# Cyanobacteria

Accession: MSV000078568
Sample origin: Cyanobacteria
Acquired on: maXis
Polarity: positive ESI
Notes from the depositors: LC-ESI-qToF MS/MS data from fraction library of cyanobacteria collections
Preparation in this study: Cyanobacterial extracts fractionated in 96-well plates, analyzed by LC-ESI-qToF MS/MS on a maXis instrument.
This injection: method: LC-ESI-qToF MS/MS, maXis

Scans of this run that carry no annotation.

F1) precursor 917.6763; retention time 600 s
914.6116:404 789.9883:377 640.2852:515 639.2782:829 624.2357:409 623.2472:749 622.2725:770 621.2640:999 607.2487:510 589.2404:366 566.2491:329 565.2352:457 562.2467:430 561.2482:340 552.2646:366 551.2593:749 420.1987:297 226.9490:999

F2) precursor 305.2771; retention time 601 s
303.2245:939 303.1401:686 302.7273:760 289.2218:552 265.2054:954 263.1288:626 257.2641:537 250.9577:552 247.1294:671 240.1961:686 233.8815:626 164.1114:552 159.1125:597 157.0882:686 155.1735:611 149.1327:999 144.1828:611

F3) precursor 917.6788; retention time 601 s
900.5804:259 641.2688:280 640.2809:532 639.2810:597 624.2532:302 623.2495:891 621.2708:999 591.2499:306 589.2458:741 582.2529:302 580.2646:298 579.2601:352 552.2721:392 551.2595:324 530.2351:284 505.2254:471 226.9511:446 158.9632:266

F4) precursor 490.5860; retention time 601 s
488.8357:745 488.3235:698 487.3567:650 473.3705:634 449.1727:698 445.3596:935 440.8438:856 425.1500:999 351.7681:761 350.3325:698 338.3439:999 327.6985:698 288.9342:999 254.1075:666 239.2655:698 216.1091:618 195.1137:618 180.1725:666

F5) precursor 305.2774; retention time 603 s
303.1603:529 302.7447:647 279.3341:999 267.2153:514 266.8121:558 257.9222:779 249.2488:617 234.8291:779 228.1048:676 224.9807:838 188.1443:514 179.0418:764 158.8541:573 121.0953:764 102.1137:661

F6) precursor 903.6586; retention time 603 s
662.2982:209 661.3074:209 626.2610:394 625.2655:999 623.2771:230 608.2585:246 606.2542:535 592.3424:212 581.2706:240 579.2607:212 565.2454:504 539.2609:562 538.2563:492 537.2480:467 522.2501:200 503.2432:356 362.9249:298 226.9490:848

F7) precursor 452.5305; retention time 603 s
450.5308:157 450.2110:157 449.4892:151 414.2637:242 413.2661:999 376.1926:151 371.1800:206 332.3296:157 324.3353:174 301.1417:167 292.1772:157 261.0992:183 256.2614:259 251.1186:193 242.2887:154 229.2369:144 228.2278:226 208.0011:197

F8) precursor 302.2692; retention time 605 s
300.2948:562 300.2637:593 300.2224:640 300.1948:718 283.2633:624 257.1813:609 255.8904:999 238.2264:546 237.2268:796 170.1105:889 151.8230:546 97.1011:562

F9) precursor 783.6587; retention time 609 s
414.2685:138 413.2652:420 395.3006:38 394.2997:204 393.2967:999 301.1401:51

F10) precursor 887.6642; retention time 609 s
885.5780:36 609.2682:54 591.2560:68 559.2303:39 497.3053:67 496.3011:323 495.5677:78 495.2981:999 494.5637:333 414.2672:94 413.2644:358 301.1379:49

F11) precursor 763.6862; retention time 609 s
761.5881:73 761.5223:93 566.4146:82 490.9182:71 414.2616:139 413.2577:156 394.3007:211 393.2938:999 375.1931:85 373.0069:71 371.1548:186 346.7730:71 330.7350:69 327.1653:74 306.8998:68 291.1505:68 202.1220:73 194.9996:73

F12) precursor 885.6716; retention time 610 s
610.2747:80 609.2693:245 608.2646:66 592.2595:155 591.2574:204 559.2365:53 549.2445:100 531.2336:100 498.8955:54 497.3056:99 496.5730:62 496.3007:306 495.5660:290 495.2984:999 494.5643:695 414.2702:114 413.2644:493 226.9511:51

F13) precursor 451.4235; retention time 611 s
414.2701:140 413.3190:48 413.2644:999 189.0192:35

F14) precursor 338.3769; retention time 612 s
336.8539:430 322.3109:490 321.3118:999 304.3114:460 303.3084:480 284.0733:420 282.2750:430 254.7579:440 172.1173:410 163.1556:649 156.1392:420 142.1256:440 128.1006:449 125.1314:510 109.1047:470 102.1357:410 100.0753:519 97.0617:470

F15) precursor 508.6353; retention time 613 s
506.5677:999 505.5454:510 469.8268:448 442.9481:489 439.1408:676 413.2651:416 410.2484:541 360.3220:479 331.2566:427 321.3639:479 306.8903:427 270.3179:458 254.2915:479 234.9541:437 226.9507:875 197.9817:489 158.9670:448 150.0382:583

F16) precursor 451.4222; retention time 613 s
449.2909:65 449.1939:49 448.4181:51 438.3529:48 424.8055:49 414.2692:210 413.2652:999 412.2865:64 386.2989:49 376.3430:61 366.6505:55 355.2591:62 351.1786:53 256.2629:54 244.9538:62 201.8619:50 171.0070:55 145.9974:48

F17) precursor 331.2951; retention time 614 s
329.2408:999 329.1816:176 309.2375:236 306.1516:243 287.2324:277 254.3174:351 251.1096:263 228.0992:439 213.1583:297 195.1363:331 177.1618:243 172.1204:317 162.9005:290 131.0823:290 95.0822:290

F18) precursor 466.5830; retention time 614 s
449.4858:235 411.9883:270 372.3625:241 371.6562:300 310.3373:329 270.3115:447 254.2857:305 250.1571:217 243.2845:241 242.2835:999 240.2649:241 236.1274:241 235.1498:223 219.1729:470 217.1962:264 184.8860:247 181.1251:270 158.9748:253

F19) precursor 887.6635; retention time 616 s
610.2727:265 609.2690:764 608.2595:235 593.2646:138 592.2654:263 591.2615:999 559.2296:247 549.2495:335 532.2378:192 531.2392:312 522.2509:127 503.2304:127 495.5756:252 494.5633:159 485.2451:118 477.2262:124 362.9225:124 226.9534:238

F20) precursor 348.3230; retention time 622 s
346.3155:696 346.1668:999 344.0806:963 333.2754:553 305.2413:642 304.2492:838 297.0959:696 273.1423:660 259.2020:642 239.9771:785 200.9581:838 191.2001:874 179.0843:749 111.1116:642 96.0898:927

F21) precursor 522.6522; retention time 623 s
520.5784:983 519.5898:615 507.5792:422 491.5757:369 481.5323:392 481.2894:515 388.8445:737 320.8643:591 283.2155:353 270.3147:999 269.9907:346 268.3354:407 252.8686:407 230.2527:377 229.2663:422 226.9471:599 185.8877:400 184.8866:361

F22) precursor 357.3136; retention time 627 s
355.3780:351 355.2580:999 355.1938:271 355.1521:239 348.0828:244 341.3178:255 340.7776:361 339.3452:329 336.2593:250 315.1901:239 314.1845:260 287.1612:228 273.1556:244 225.0222:255 220.9352:282 215.0368:266 190.0901:351 105.0667:266

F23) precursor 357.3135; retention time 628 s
355.2589:999 355.2008:466 353.2254:260 337.9290:266 304.3014:345 288.9213:266 284.1710:236 266.9747:218 244.8448:242 232.8936:224 220.9395:333 210.1967:284 208.9694:224 197.1175:321 171.1034:291 170.0585:218 157.0060:236 131.0866:284

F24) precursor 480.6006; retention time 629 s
464.5160:471 432.4069:551 414.2632:574 413.2685:999 411.1075:471 381.2699:482 376.2891:459 357.8219:459 310.9190:597 301.1471:551 271.3122:505 258.2787:471 256.2942:494 255.2890:471 254.2853:597 243.2852:517 230.2528:505 212.2328:517

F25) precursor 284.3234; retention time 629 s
243.8867:392 237.2187:503 227.1230:221 224.2381:306 219.2449:276 219.2115:999 195.2138:282 194.1088:227 181.1543:245 158.9695:221 149.1360:257 139.1086:257 135.1149:264 132.1002:221 109.1000:515 105.0687:221 96.0879:288 94.0757:221

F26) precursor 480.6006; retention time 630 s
478.7417:210 471.9731:242 464.5080:202 464.3689:178 463.2204:174 442.1151:214 441.3038:202 433.4130:194 413.2642:999 321.2854:174 312.8906:182 304.9474:186 256.2954:226 254.2862:313 241.2676:190 228.2624:194 226.9494:182 185.0237:190

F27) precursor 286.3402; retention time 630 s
284.2929:999 276.8351:80 266.2855:82 254.1995:90 245.1345:68 243.8866:96 231.1414:90 230.8783:70 217.1078:92 202.9860:82 174.1153:92 157.1182:74 150.1357:92 107.0938:101

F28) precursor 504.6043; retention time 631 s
502.3542:203 501.9191:172 501.3416:316 461.2779:180 439.1537:168 431.2861:281 400.2374:176 388.8527:507 371.1639:363 349.1863:168 320.8504:207 273.0701:168 270.9793:164 256.2693:183 252.8759:328 237.1096:203 218.9297:246 184.8858:999

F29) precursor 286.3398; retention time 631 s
284.2933:999 266.2878:104 261.2018:68 252.7261:67 245.8808:106 240.2330:66 238.2297:103 220.9955:73 220.9422:64 220.2121:228 192.1781:64 164.1521:68 151.1345:68 150.1331:76 144.1205:70 121.0996:71 98.0997:79 76.0307:68

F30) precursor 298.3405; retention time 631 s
296.2954:209 264.1692:190 258.2640:218 252.8780:190 251.2352:376 233.2228:367 228.9590:242 219.2034:237 202.2041:195 184.9937:237 184.8864:999 181.2050:269 181.1594:172 162.0098:237 149.1261:260 144.1182:204 121.0996:204 93.9598:177

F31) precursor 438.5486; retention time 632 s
436.2220:766 436.0349:699 435.2873:583 421.3504:766 389.1710:583 374.1685:633 372.1650:483 371.1615:683 360.3217:999 332.8773:649 320.8600:882 266.9516:799 242.2792:666 226.9489:616 165.0150:683

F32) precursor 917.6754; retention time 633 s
913.6391:336 854.6620:247 830.5760:294 758.6529:303 639.2773:999 621.2720:500 606.2589:318 581.2526:467 580.2601:294 579.2571:243 561.2441:527 552.2663:625 551.2676:939 547.2284:355 362.9202:318 316.2257:243 243.9517:252 226.9498:308

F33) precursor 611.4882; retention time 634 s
609.4390:999 608.9397:681 608.7580:602 607.5753:465 577.3374:511 539.7777:500 510.3724:613 474.2678:556 445.3938:488 435.7199:511 374.1461:465 308.9013:477 255.1494:454 238.9027:465 231.1870:567 215.1508:533 200.9562:511 173.1505:477

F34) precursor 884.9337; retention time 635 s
610.2715:304 609.2676:999 608.2628:309 592.2592:407 591.2581:998 577.2462:182 560.2430:199 559.2336:191 549.2437:285 548.2398:155 532.2375:245 531.2382:250 503.2396:130 495.5678:189 494.5642:655 430.9052:128 306.8899:128 226.9515:169

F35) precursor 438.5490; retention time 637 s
436.4784:200 435.2039:238 405.1767:262 402.7529:243 372.1500:200 371.1600:999 339.9031:333 282.3150:209 276.1993:205 254.2150:219 253.8851:214 242.2790:205 233.2000:219 220.9391:195 212.2354:195 197.1172:214 186.8931:195 143.9771:209

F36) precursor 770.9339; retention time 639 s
767.4987:116 702.8715:182 698.5676:95 634.8824:247 568.7667:100 566.8914:390 498.9017:361 473.3230:100 430.9174:263 362.9228:292 350.3065:91 300.2361:97 265.2541:110 230.9237:91 226.9485:999 184.0729:97 176.1484:110 158.9629:224

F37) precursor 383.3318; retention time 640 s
381.2755:999 381.2235:449 380.3847:296 343.2583:398 340.1976:330 324.3249:381 318.9997:322 318.8682:296 313.1761:381 312.3165:212 301.1681:415 268.2999:466 239.8572:389 209.0127:423 197.9903:398 98.0920:296

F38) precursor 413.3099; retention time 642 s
411.3042:670 390.1772:393 371.1551:999 369.3268:436 343.1292:415 325.3290:457 319.1560:595 315.1477:383 303.1432:478 301.9213:415 301.1749:521 301.1400:383 298.8860:478 254.2798:478 241.0823:542 155.0671:393 117.0090:404 66.9298:436

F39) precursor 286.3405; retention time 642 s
284.3221:774 284.2953:999 284.2348:186 284.1845:172 268.2949:162 268.2672:210 246.8825:234 242.2393:177 236.1240:186 216.9233:177 206.9664:248 202.8699:177 182.2300:282 149.0745:196 102.9480:201 97.0992:201

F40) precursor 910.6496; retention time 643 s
910.6554:95 906.5831:180 631.2542:171 613.2534:98 574.3164:96 565.2506:105 555.2364:103 538.2303:233 537.2293:184 522.6000:154 511.2516:114 496.5807:180 495.5654:372 494.5626:999 430.9129:128 362.9249:193 226.9513:504 158.9639:103

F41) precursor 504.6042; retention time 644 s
502.3509:374 501.5271:273 501.3566:266 485.8129:273 439.1554:331 437.1789:359 389.8469:266 371.1660:424 357.8520:309 352.3096:280 320.8661:431 256.2948:395 252.8814:273 235.0640:331 184.8888:999 176.0164:266 158.9645:280 138.8212:352

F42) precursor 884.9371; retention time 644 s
611.2742:94 610.2728:140 609.2696:583 608.2581:233 593.2668:160 592.2703:260 591.2598:999 560.2391:112 550.2496:95 549.2573:195 548.2440:146 532.2394:197 531.2365:187 496.5665:123 495.5667:308 494.5652:673 466.5363:91 226.9474:198

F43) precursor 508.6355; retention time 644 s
506.5621:731 506.5251:418 506.3584:368 505.5513:999 448.7767:337 441.3004:755 413.2582:412 412.8931:393 371.1691:481 363.3126:331 322.0708:368 306.8862:468 270.3137:537 268.1250:331 257.8296:374 256.2992:681 242.2857:337 226.9516:437

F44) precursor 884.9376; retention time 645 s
881.6078:126 869.5569:156 610.2690:408 609.2688:401 608.2631:160 593.2742:126 592.2606:305 591.2585:999 559.2357:230 549.2505:286 548.2380:199 532.2383:166 531.2390:356 503.2343:123 495.5708:619 494.5635:754 226.9509:208 158.9608:152

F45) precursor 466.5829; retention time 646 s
464.3094:908 464.2622:799 463.4779:799 463.2837:745 456.1382:854 447.3910:818 430.9023:672 408.9239:872 399.2153:745 362.9223:890 343.1920:654 306.0016:745 296.3319:727 280.2531:672 243.2861:781 242.2924:672 231.1024:781 214.2411:999

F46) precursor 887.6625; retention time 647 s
870.5638:173 869.5574:157 611.2744:108 610.2725:193 609.2673:548 608.2567:183 593.2645:138 592.2605:464 591.2598:999 560.2423:143 559.2313:270 550.2500:146 548.2383:150 531.2383:173 496.5695:239 495.5659:469 494.5634:915 226.9497:245

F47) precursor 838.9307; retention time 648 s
770.0042:90 702.8591:163 634.8725:112 567.9083:88 566.8845:218 565.2368:102 564.2720:88 546.0234:96 520.9694:98 500.8990:94 500.2801:94 421.2162:106 315.1407:92 294.9358:90 235.0641:88 227.9573:100 226.9496:999 158.9646:110

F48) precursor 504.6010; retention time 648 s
502.5042:350 501.4203:350 501.3462:933 472.7607:328 439.1573:321 388.8515:525 371.1568:335 320.8626:999 318.1223:357 250.2459:306 226.0447:321 221.0728:350 204.1076:343 199.1260:350 184.8917:321 165.0076:306 156.9811:314 152.9481:335

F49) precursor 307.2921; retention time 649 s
305.2984:100 305.2741:87 305.1584:999 277.1597:66 247.1294:88 238.9055:66 220.1799:88 182.8913:77 177.0925:83

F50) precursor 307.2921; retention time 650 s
305.2470:75 305.1569:999 304.3739:52 268.1625:55 264.1259:41 263.1480:77 260.0163:49 242.7223:84 238.9099:80 228.1105:51 204.0703:46 200.9749:51 195.0996:52 190.1667:53

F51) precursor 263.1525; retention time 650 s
261.1290:999 260.9863:126 245.0688:143 243.9236:160 243.1286:163 242.8665:119 229.8420:122 219.8520:126 183.0042:149 150.1111:153 130.9703:139

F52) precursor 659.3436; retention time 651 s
657.3561:246 657.2729:999 656.2864:337 561.2016:195 524.8326:224 505.1413:272 456.8256:149 449.0745:428 447.0730:195 412.9126:156 388.8507:276 327.0789:162 252.8713:399 226.9458:165 188.0704:217 184.8917:302 176.0479:156 142.9427:204

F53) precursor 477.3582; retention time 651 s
475.8239:581 475.5034:477 475.3277:999 474.4022:626 474.3491:954 443.1320:671 441.3032:790 438.5067:641 409.3094:626 338.1628:537 270.3078:701 268.8897:671 265.8018:597 254.2944:567 222.0973:656 179.1694:567

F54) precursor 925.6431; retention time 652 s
924.0140:296 923.0066:622 922.0121:999 800.5524:290 799.5529:469 571.2360:575 566.2816:237 565.2873:279 559.2321:226 543.2321:265 522.2574:240 521.2534:463 516.2546:240 515.2373:248 503.2364:192 499.2389:257 430.9115:321 226.9496:795

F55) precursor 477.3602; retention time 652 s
475.4600:999 474.3801:628 474.3498:628 474.1721:870 463.8203:806 416.9182:644 410.9784:709 409.9866:709 343.1069:596 337.1544:757 312.8766:564 303.1950:580 270.9793:838 250.1797:709 242.2888:854 193.1534:773 171.0592:822

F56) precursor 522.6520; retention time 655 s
520.5802:999 519.5696:367 519.5616:264 489.9846:245 488.8928:235 465.5406:250 457.7800:225 388.8536:500 350.3389:343 327.0830:230 320.8622:230 296.1126:255 270.3172:387 231.1930:245 226.9492:289 185.8910:250 184.8859:828 182.8915:362

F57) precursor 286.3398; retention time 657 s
284.2929:999 275.2593:224 268.2713:124 262.8969:190 259.2634:112 258.2486:268 257.2478:258 255.1367:140 243.1386:165 220.1802:109 217.8888:146 168.1721:149 117.0866:152 103.0813:180 103.0530:124 96.0861:190

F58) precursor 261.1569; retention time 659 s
259.2880:560 259.2154:472 259.1475:494 259.1064:889 259.0262:450 197.8057:450 196.0575:406 188.9821:406 180.9844:999 133.0812:505 130.9433:395 111.1139:461

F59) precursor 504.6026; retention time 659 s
502.5359:319 502.4866:468 502.3856:999 501.3466:545 490.5404:312 388.8483:786 371.1632:411 346.1145:376 326.3110:305 305.1113:376 284.3425:297 282.3125:326 275.1264:326 226.9472:815 200.9557:312 129.0646:376 97.0639:312 46.0735:319

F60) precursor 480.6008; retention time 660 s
478.8471:539 478.3831:591 478.2844:565 477.3807:894 461.3642:552 445.3732:591 441.7938:657 441.2999:947 439.1602:828 428.8766:762 338.1858:710 329.2393:815 282.3126:999 279.0984:644 256.3090:683 228.2585:591 212.2332:578 151.0762:710

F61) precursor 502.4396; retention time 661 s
500.5217:612 500.3964:353 500.3597:426 499.3997:211 499.3565:514 483.3299:196 461.3386:215 405.2262:196 320.8584:328 311.3126:196 252.2682:211 226.9522:999 223.1878:191 219.1812:230 191.0327:299 184.8873:367 182.8922:201 95.0822:225

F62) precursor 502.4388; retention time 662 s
500.5271:594 500.4756:426 499.2426:284 437.2587:284 416.1472:273 410.9388:237 388.8487:389 376.6836:294 368.0358:279 363.9185:237 362.9268:358 321.8598:447 320.8645:673 315.1764:263 252.8741:447 226.9484:999 202.9042:242 184.8879:521

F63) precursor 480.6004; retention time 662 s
478.5424:713 478.3813:650 465.5383:761 463.3619:697 449.2665:697 441.2964:999 441.1331:697 435.2968:650 432.7015:872 431.9774:682 369.2126:888 322.3070:856 307.1901:713 258.2794:713 242.2954:650 213.9268:650 115.0521:713 109.0988:872

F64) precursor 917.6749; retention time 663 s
915.5610:250 914.6429:252 831.5785:235 830.5694:413 640.2869:219 639.2802:999 622.2781:237 621.2685:356 580.2630:224 579.2566:578 578.2473:219 565.2369:226 553.2697:458 552.2667:966 551.2629:891 495.5675:278 494.5634:478 226.9505:317

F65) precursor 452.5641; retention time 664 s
450.2536:758 436.3724:777 418.3765:666 414.2855:795 413.2690:648 386.2577:944 383.2896:740 352.8256:777 337.2748:944 326.3350:722 322.2567:685 252.8658:703 226.9520:629 226.2633:925 200.8611:851 158.9671:703 149.1013:999 105.0342:758

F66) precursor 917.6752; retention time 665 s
915.5517:94 914.6411:95 913.6210:95 886.5460:95 830.5670:192 640.2841:196 639.2823:275 622.2737:119 621.2715:131 579.2570:116 565.2458:108 554.2662:108 553.2733:184 552.2692:479 551.2627:999 495.5660:167 494.5662:213 226.9490:183

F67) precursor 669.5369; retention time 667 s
667.7814:231 666.4193:285 658.0258:249 626.2280:244 620.5735:285 498.8937:231 433.1642:208 430.9080:710 418.7973:235 388.3275:267 387.2068:231 362.9262:534 356.3476:217 341.8877:208 235.1615:213 226.9497:999 177.1269:240 158.9615:204

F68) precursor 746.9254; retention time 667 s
744.8287:398 744.7272:300 711.4371:335 711.3748:538 710.3793:412 709.3749:999 669.4537:314 494.5571:552 472.8994:335 449.3371:335 321.8619:314 267.0948:335 226.9519:293 200.9504:447 184.0747:293 162.9433:356 158.9683:307 144.0943:335

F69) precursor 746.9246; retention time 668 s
745.2679:221 743.7530:226 743.4925:251 709.3832:999 702.8509:206 695.3508:206 682.3890:231 622.5540:231 566.4297:206 495.5772:226 494.5698:271 431.9231:211 430.9041:311 270.9729:211 243.9365:206 215.0107:241 158.9617:201 157.1033:236

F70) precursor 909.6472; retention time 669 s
906.5715:384 905.5717:999 632.2573:193 631.2570:324 627.2675:216 626.2645:285 609.2576:153 587.2639:153 581.2119:208 567.2514:321 566.2488:253 555.2341:235 540.2650:281 539.2543:327 538.2492:310 537.2272:427 494.5676:222 226.9499:402

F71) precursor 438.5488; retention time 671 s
436.4933:553 436.3817:388 436.2108:427 435.3548:466 399.1798:398 392.4334:436 371.1621:999 352.9156:417 322.8753:388 307.0018:456 284.2855:407 246.9329:378 242.2809:805 236.2130:475 226.9518:378 218.9212:427 214.2460:388 149.1257:427

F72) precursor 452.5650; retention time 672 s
450.5073:544 450.3257:632 450.2919:493 437.4875:658 382.3047:531 371.1726:948 323.2329:531 317.9061:632 317.6755:721 282.3092:999 230.2494:632 228.2325:771 212.2389:480 210.0701:556 198.2174:607 190.9831:493 184.8887:683 182.0093:480

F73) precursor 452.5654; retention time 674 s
450.1988:526 436.4906:723 433.3637:578 413.2452:592 407.4001:631 394.4383:565 385.1843:999 287.0568:644 286.3021:605 271.0352:526 265.0956:605 261.0255:592 258.2773:618 228.9293:565 226.9520:539 226.2506:828 193.9870:697 155.1861:552

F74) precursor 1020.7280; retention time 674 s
888.5148:87 886.5526:101 885.5455:162 885.3737:92 608.2651:150 607.2859:110 607.2441:133 559.2441:106 503.2447:174 498.5858:89 495.5670:99 494.5659:999 447.9047:82 446.8944:84 431.9211:101 430.9146:194 226.9510:171 197.1372:92
